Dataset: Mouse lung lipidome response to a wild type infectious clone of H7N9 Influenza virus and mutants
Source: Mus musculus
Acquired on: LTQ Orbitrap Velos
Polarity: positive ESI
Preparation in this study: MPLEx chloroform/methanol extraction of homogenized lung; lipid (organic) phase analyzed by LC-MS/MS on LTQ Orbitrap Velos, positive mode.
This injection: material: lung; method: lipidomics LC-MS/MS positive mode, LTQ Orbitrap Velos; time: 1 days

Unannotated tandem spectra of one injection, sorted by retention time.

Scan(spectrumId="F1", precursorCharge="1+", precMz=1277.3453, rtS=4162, peak_list={266.9503: 200, 281.1253: 483, 282.0771: 172, 283.1474: 58, 299.0478: 55, 325.0140: 115, 325.9919: 53, 327.0334: 238, 341.0070: 469, 342.0727: 234, 343.1364: 145, 355.1385: 991, 356.0818: 403, 357.1172: 242, 415.1659: 93, 429.0946: 999, 430.1401: 449, 431.1412: 365, 503.1770: 532, 504.1322: 336, 505.1833: 329, 577.1403: 77, 579.1577: 76, 890.0945: 48, 1243.5756: 55, 1244.3754: 68, 1245.3096: 122, 1260.5352: 84})

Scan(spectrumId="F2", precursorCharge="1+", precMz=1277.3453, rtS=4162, peak_list={265.0618: 62, 266.9827: 70, 281.0436: 362, 282.0053: 160, 295.1581: 43, 325.0233: 108, 326.0755: 68, 326.9807: 62, 341.0370: 392, 342.1232: 125, 355.0676: 999, 356.0791: 472, 369.2117: 44, 415.1264: 145, 429.1038: 781, 430.0714: 438, 503.1188: 528, 504.1378: 291, 577.1573: 58, 578.2043: 41, 1243.8042: 55, 1244.4294: 94, 1260.4150: 41})

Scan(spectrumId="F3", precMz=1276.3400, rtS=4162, peak_list={265.0749: 40, 267.0120: 90, 281.0437: 379, 325.0040: 112, 327.0691: 88, 341.0125: 378, 355.0888: 999, 369.1138: 44, 415.0798: 81, 429.1059: 874, 503.1481: 503, 577.2750: 72, 1021.3785: 43, 1242.5249: 41, 1243.3455: 94})

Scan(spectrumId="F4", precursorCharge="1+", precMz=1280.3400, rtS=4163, peak_list={267.0699: 98, 281.0337: 325, 282.0630: 217, 283.0512: 235, 326.0240: 116, 327.0831: 206, 328.1544: 126, 341.1259: 480, 342.1266: 213, 343.0485: 272, 343.9382: 90, 355.0692: 999, 356.1407: 663, 357.1465: 759, 358.1072: 266, 416.1367: 96, 417.1619: 102, 429.0949: 861, 430.1196: 690, 431.1131: 755, 432.1481: 236, 433.2415: 111, 503.1914: 281, 504.0898: 330, 505.1525: 391, 506.2541: 264, 1247.0731: 297, 1263.2590: 114})

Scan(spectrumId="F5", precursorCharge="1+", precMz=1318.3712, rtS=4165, peak_list={297.2989: 162, 842.5538: 644, 933.7576: 655, 1034.7891: 381, 1233.4125: 999, 1255.5164: 419, 1300.9376: 81})

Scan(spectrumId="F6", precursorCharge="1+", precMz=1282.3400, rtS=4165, peak_list={267.0633: 169, 269.0503: 172, 281.0943: 499, 282.0956: 446, 283.0615: 288, 326.0087: 148, 326.9681: 182, 327.9613: 253, 341.1403: 318, 342.2198: 251, 343.0969: 430, 345.0543: 167, 355.2106: 999, 356.1547: 880, 357.1682: 834, 358.1005: 438, 359.2939: 234, 429.1984: 643, 430.1755: 445, 431.1714: 951, 432.1600: 992, 433.1762: 481, 504.2066: 261, 505.2336: 433, 506.2342: 344, 507.2799: 299, 508.1658: 153, 1249.2579: 218})

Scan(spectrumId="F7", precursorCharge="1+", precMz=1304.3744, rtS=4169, peak_list={262.2885: 179, 340.9255: 175, 355.0829: 248, 429.1243: 439, 434.5000: 101, 671.6818: 298, 811.0326: 161, 922.9668: 146, 955.7894: 95, 958.0439: 112, 976.2266: 315, 1031.9802: 273, 1050.2224: 185, 1063.2256: 146, 1088.2574: 162, 1118.2750: 128, 1156.1859: 180, 1161.4786: 124, 1228.5142: 135, 1245.2610: 493, 1258.5699: 288, 1259.3162: 134, 1260.3740: 186, 1268.2924: 283, 1269.0885: 271, 1285.6083: 648, 1286.4363: 999, 1287.2421: 247})

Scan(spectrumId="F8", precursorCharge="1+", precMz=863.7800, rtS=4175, peak_list={507.5479: 42, 525.5151: 82, 543.5353: 62, 551.5459: 96, 561.6511: 66, 562.5795: 122, 563.5811: 333, 564.5470: 433, 565.5695: 419, 566.5640: 329, 574.5397: 43, 575.5894: 113, 576.5974: 224, 577.5441: 314, 578.5701: 281, 579.5841: 74, 580.6809: 49, 588.5786: 169, 589.5596: 357, 590.5612: 352, 591.5831: 115, 592.5650: 104, 602.5758: 119, 603.6019: 267, 604.6105: 244, 828.8466: 134, 845.8016: 99, 846.8246: 999})

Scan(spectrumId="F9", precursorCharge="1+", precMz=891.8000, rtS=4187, peak_list={340.3272: 141, 551.4868: 166, 574.7627: 129, 575.7341: 240, 576.5891: 199, 577.7032: 327, 578.5968: 268, 589.6055: 169, 590.5529: 120, 591.5526: 645, 592.5930: 805, 594.5800: 158, 601.7358: 234, 603.6367: 195, 604.6470: 203, 609.5779: 644, 611.5469: 999, 613.6456: 194, 617.6647: 157, 618.6956: 374, 619.4989: 182, 620.6732: 503, 621.6251: 406, 623.7124: 541, 635.7453: 254, 856.9263: 418, 873.8275: 350, 874.9288: 699})

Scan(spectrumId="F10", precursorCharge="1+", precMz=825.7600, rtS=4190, peak_list={523.4965: 62, 524.5171: 215, 525.5139: 317, 526.5063: 250, 549.5932: 105, 550.5376: 518, 551.5410: 999, 552.5173: 896, 553.5331: 294, 554.5458: 178, 578.5847: 176, 579.5868: 382, 580.5688: 387, 808.8689: 183})

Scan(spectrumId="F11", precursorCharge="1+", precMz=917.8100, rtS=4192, peak_list={350.3332: 173, 552.6229: 263, 575.6100: 538, 576.7673: 357, 577.7057: 300, 578.8162: 523, 589.6566: 356, 600.1329: 153, 601.3716: 668, 602.6606: 486, 604.5120: 169, 616.6371: 147, 617.7192: 327, 618.5637: 436, 619.5804: 358, 620.5647: 454, 623.6418: 146, 635.7030: 373, 638.0377: 148, 660.6905: 473, 661.7139: 427, 803.3020: 296, 812.0143: 159, 815.6971: 143, 857.8843: 567, 899.0682: 398, 900.0204: 999, 900.9425: 998})

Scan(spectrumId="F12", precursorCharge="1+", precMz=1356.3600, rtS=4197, peak_list={285.0070: 188, 323.8950: 111, 329.0348: 178, 343.0264: 264, 355.2439: 387, 357.1652: 65, 358.2159: 71, 417.0518: 107, 429.0701: 318, 430.2287: 137, 431.1019: 200, 431.9949: 898, 503.2502: 999, 505.0031: 65, 506.2055: 541, 768.2809: 96, 913.9919: 320, 1113.9934: 212, 1149.8055: 74, 1152.4486: 307, 1268.6140: 364, 1296.5382: 101, 1322.0094: 459})

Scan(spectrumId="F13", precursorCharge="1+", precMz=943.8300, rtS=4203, peak_list={289.3057: 115, 348.2016: 140, 441.2506: 101, 576.6124: 423, 577.5898: 267, 602.6954: 200, 615.7330: 449, 616.6042: 138, 618.5126: 175, 631.8853: 125, 660.6122: 114, 662.5293: 194, 663.5172: 109, 686.7880: 99, 687.5623: 216, 772.0833: 222, 845.6748: 159, 882.8960: 104, 884.0847: 151, 884.8226: 280, 887.5658: 198, 898.8022: 196, 899.8735: 168, 908.1702: 96, 909.9583: 95, 925.9833: 999, 926.8197: 306, 928.5740: 110})

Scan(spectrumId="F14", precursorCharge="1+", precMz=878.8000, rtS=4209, peak_list={575.6035: 83, 576.5570: 211, 577.5833: 440, 578.5518: 588, 579.5652: 625, 580.5772: 495, 581.5868: 275, 595.3449: 46, 597.5243: 251, 599.5801: 152, 601.5852: 46, 602.6053: 168, 603.5565: 440, 604.5825: 653, 605.5841: 506, 606.6117: 76, 607.6138: 60, 623.5579: 200, 843.8248: 95, 861.8241: 999})

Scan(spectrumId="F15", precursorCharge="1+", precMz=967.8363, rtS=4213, peak_list={551.7507: 41, 563.6586: 71, 573.7240: 48, 577.4990: 61, 581.3047: 52, 589.7585: 64, 605.8065: 110, 617.5596: 64, 618.8251: 84, 619.5657: 46, 620.7323: 48, 653.9167: 49, 666.5802: 42, 668.6531: 44, 699.6445: 50, 715.7358: 41, 841.7333: 43, 894.2545: 58, 907.8171: 195, 909.9108: 104, 911.0752: 63, 923.7787: 56, 932.0784: 196, 932.9771: 94, 934.0237: 44, 949.0208: 49, 950.0315: 999, 950.9581: 767})

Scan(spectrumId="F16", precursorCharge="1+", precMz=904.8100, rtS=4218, peak_list={578.6624: 42, 579.6776: 64, 580.6537: 41, 581.5918: 48, 599.6707: 99, 601.5959: 114, 602.6183: 201, 603.6290: 364, 604.6022: 389, 605.6378: 353, 606.6364: 206, 607.6404: 227, 608.6782: 64, 621.5616: 202, 623.5833: 312, 625.6069: 310, 627.5985: 60, 629.6216: 50, 630.5999: 103, 631.6211: 106, 649.6281: 171, 869.8922: 98, 886.9081: 83, 887.8987: 999})

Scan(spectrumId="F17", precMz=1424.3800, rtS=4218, peak_list={325.1717: 54, 341.0080: 140, 355.1497: 741, 359.0802: 66, 429.1982: 999, 503.1975: 582, 620.7093: 82, 672.5238: 99, 821.7015: 49, 1068.0465: 109, 1095.6656: 78, 1205.3339: 56, 1282.5071: 71, 1284.2429: 41, 1306.4404: 89, 1364.5195: 160, 1391.3507: 157, 1406.6536: 62})

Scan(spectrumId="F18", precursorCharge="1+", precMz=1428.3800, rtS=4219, peak_list={324.9279: 68, 327.0375: 185, 328.0221: 148, 341.1106: 294, 341.9951: 270, 343.1657: 103, 355.0830: 191, 356.1658: 503, 357.4142: 279, 358.1987: 159, 369.0932: 169, 415.2026: 159, 417.0330: 167, 418.3411: 152, 429.1609: 999, 430.1414: 761, 431.1932: 209, 432.1419: 51, 503.2088: 159, 504.2131: 506, 504.8847: 235, 1201.9131: 257, 1207.4369: 231, 1354.4813: 95, 1395.4686: 121, 1410.0299: 107})

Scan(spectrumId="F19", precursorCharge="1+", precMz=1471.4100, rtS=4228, peak_list={847.7687: 77, 880.6122: 282, 893.7202: 141, 1157.2365: 113, 1232.4025: 119, 1235.2466: 147, 1242.3365: 53, 1412.1591: 208, 1453.8612: 393, 1455.4777: 103, 1471.4036: 999})

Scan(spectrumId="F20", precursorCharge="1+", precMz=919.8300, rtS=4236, peak_list={273.1509: 255, 377.3726: 223, 455.4364: 192, 523.5044: 264, 552.7842: 342, 563.6323: 330, 577.6539: 333, 578.6268: 461, 591.6836: 267, 603.5706: 174, 604.5714: 473, 617.8977: 201, 618.7737: 325, 619.6985: 626, 620.6334: 859, 621.7968: 222, 623.6429: 776, 635.5657: 240, 637.7074: 999, 639.6215: 251, 663.6901: 859, 685.3578: 195, 719.3298: 213, 789.6874: 255, 859.7806: 380, 864.0540: 184, 901.9576: 489, 903.0242: 426})

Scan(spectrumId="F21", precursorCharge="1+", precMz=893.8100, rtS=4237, peak_list={571.4073: 87, 575.5438: 115, 576.6130: 91, 577.6534: 400, 578.6203: 765, 590.7202: 128, 592.6755: 159, 593.6141: 246, 594.6517: 518, 597.5068: 90, 602.4792: 194, 609.5745: 95, 611.5739: 329, 613.6213: 371, 619.5941: 243, 620.5386: 999, 623.4062: 266, 625.1668: 95, 637.5093: 128, 710.8553: 93, 819.7996: 106, 831.0448: 88, 834.8809: 101, 838.2247: 87, 857.8888: 92, 858.7935: 129, 875.8654: 328, 876.8387: 469})

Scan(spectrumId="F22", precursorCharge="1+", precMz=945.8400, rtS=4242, peak_list={313.2709: 195, 339.7376: 451, 350.2440: 386, 351.3052: 274, 455.3592: 180, 577.5847: 536, 578.6304: 999, 579.6260: 229, 600.7147: 194, 603.0051: 220, 603.7065: 442, 604.5267: 385, 620.5153: 268, 621.7238: 179, 630.5948: 422, 662.6456: 233, 663.5469: 301, 681.7684: 188, 689.5647: 711, 765.6069: 190, 817.6985: 176, 841.9220: 235, 885.8834: 201, 900.9943: 269, 901.6770: 247, 909.8955: 399, 927.9598: 950, 928.9009: 546})

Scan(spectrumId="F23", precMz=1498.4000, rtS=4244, peak_list={325.0370: 166, 327.1425: 157, 341.1375: 432, 355.0529: 426, 355.8838: 41, 369.2183: 106, 415.0881: 219, 429.1401: 999, 475.1179: 141, 503.1391: 780, 577.2064: 256, 651.2191: 183, 655.6172: 164, 1455.0488: 174, 1463.8396: 147})

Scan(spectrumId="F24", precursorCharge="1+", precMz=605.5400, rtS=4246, peak_list={135.1049: 122, 136.0863: 47, 137.1123: 43, 149.1181: 107, 150.1511: 43, 151.1381: 57, 163.1581: 61, 165.1565: 56, 247.2550: 264, 248.2458: 212, 249.2317: 46, 263.2729: 46, 264.3111: 44, 265.2691: 999, 266.2404: 793, 267.2392: 168, 319.2631: 50, 320.2644: 59, 321.2912: 153, 322.2909: 151, 323.2820: 48, 339.3008: 162, 340.3130: 210, 341.2871: 88, 512.5467: 40, 530.5593: 224, 531.5547: 82, 548.5630: 45})

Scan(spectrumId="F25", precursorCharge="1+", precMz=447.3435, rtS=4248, peak_list={99.0828: 136, 141.0479: 624, 148.9202: 69, 289.0930: 999, 307.1332: 330, 431.1529: 56})

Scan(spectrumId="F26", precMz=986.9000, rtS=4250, peak_list={436.4951: 191, 557.1947: 114, 577.5790: 156, 578.6477: 235, 580.5350: 136, 602.6190: 134, 603.6030: 421, 604.7075: 528, 605.6607: 346, 606.6522: 327, 644.7311: 118, 645.6262: 190, 686.7395: 119, 702.7477: 160, 703.6816: 120, 730.6576: 130, 786.1072: 120, 797.3749: 113, 800.0295: 119, 924.9891: 118, 926.9086: 488, 927.8665: 315, 928.9696: 192, 942.1997: 158, 950.8717: 164, 954.6354: 116, 968.8002: 999, 969.7642: 318})

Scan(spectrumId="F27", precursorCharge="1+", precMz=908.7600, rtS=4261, peak_list={601.6373: 84, 602.6490: 48, 603.6647: 85, 604.6865: 46, 605.6411: 53, 623.6597: 752, 624.6459: 334, 625.6592: 999, 626.6262: 473, 627.6389: 439, 628.6438: 215, 651.6396: 120, 652.6562: 62})

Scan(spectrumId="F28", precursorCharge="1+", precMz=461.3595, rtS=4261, peak_list={85.1001: 254, 99.0943: 303, 113.1028: 43, 141.0731: 684, 149.0543: 106, 155.0816: 464, 289.1037: 999, 303.1647: 730, 307.1649: 320, 321.1823: 327, 387.2748: 45, 405.2189: 57, 443.3535: 170})

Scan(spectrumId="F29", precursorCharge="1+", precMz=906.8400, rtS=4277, peak_list={577.7015: 108, 578.6671: 264, 579.6672: 190, 603.7478: 176, 604.7687: 517, 605.7178: 735, 606.6820: 999, 607.6279: 796, 631.7048: 63, 632.7030: 239, 633.6689: 204, 888.9576: 111, 889.8826: 257})

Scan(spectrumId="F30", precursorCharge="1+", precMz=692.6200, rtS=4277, peak_list={369.3564: 395, 370.4421: 999, 371.4482: 689, 549.6848: 67, 577.5995: 59, 632.5477: 80, 647.7258: 76, 656.6664: 52, 657.7261: 133, 674.6666: 378, 675.7268: 648})
